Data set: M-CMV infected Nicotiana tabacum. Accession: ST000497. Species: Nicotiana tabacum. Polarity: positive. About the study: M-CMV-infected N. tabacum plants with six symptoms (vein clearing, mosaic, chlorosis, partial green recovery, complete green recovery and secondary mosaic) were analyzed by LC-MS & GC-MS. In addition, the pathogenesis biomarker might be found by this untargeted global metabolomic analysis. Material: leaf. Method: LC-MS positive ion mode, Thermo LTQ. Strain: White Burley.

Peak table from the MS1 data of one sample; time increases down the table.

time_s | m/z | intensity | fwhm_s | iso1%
1 | 154.8 | 3.6e5 | 2 | -
1 | 136.9 | 2.5e5 | 2 | -
1 | 151.0 | 1.2e5 | 2 | -
1 | 165.0 | 7.3e4 | 2 | -
31 | 184.1 | 9.8e4 | 4 | -
32 | 146.2 | 7.4e5 | 5 | -
32 | 262.8 | 7.1e4 | 4 | -
32 | 348.7 | 6.3e4 | 3 | -
32 | 219.9 | 2.9e5 | 5 | -
33 | 138.8 | 1.9e6 | 5 | 2
33 | 136.8 | 9.7e5 | 5 | -
33 | 218.9 | 7.7e5 | 5 | -
33 | 148.8 | 2.7e5 | 4 | -
33 | 178.9 | 1.2e5 | 4 | -
33 | 122.9 | 4.9e6 | 4 | 16
33 | 150.8 | 2.1e6 | 4 | 18
33 | 166.7 | 1.8e6 | 4 | -
33 | 105.0 | 7.1e5 | 4 | 15
33 | 120.9 | 4.9e5 | 4 | -
33 | 234.7 | 4.7e5 | 5 | 22
33 | 164.8 | 4.6e5 | 4 | -
33 | 180.8 | 2.9e5 | 4 | -
33 | 119.0 | 2.5e5 | 4 | -
33 | 133.0 | 1.8e5 | 4 | -
33 | 135.0 | 1.0e5 | 4 | -
33 | 249.9 | 6.8e4 | 4 | -
33 | 194.1 | 6.8e4 | 4 | -
33 | 194.8 | 2.0e5 | 5 | -
33 | 184.7 | 1.6e5 | 5 | -
33 | 234.0 | 1.5e5 | 3 | -
33 | 156.7 | 1.3e5 | 4 | -
33 | 248.8 | 1.2e5 | 4 | -
33 | 180.1 | 9.9e4 | 4 | -
33 | 250.8 | 9.9e4 | 5 | -
33 | 246.9 | 6.6e4 | 5 | -
33 | 178.1 | 6.6e4 | 4 | -
34 | 89.1 | 2.8e5 | 5 | -
34 | 220.9 | 2.6e5 | 5 | 22
34 | 232.8 | 2.1e5 | 5 | -
34 | 147.1 | 1.1e5 | 5 | -
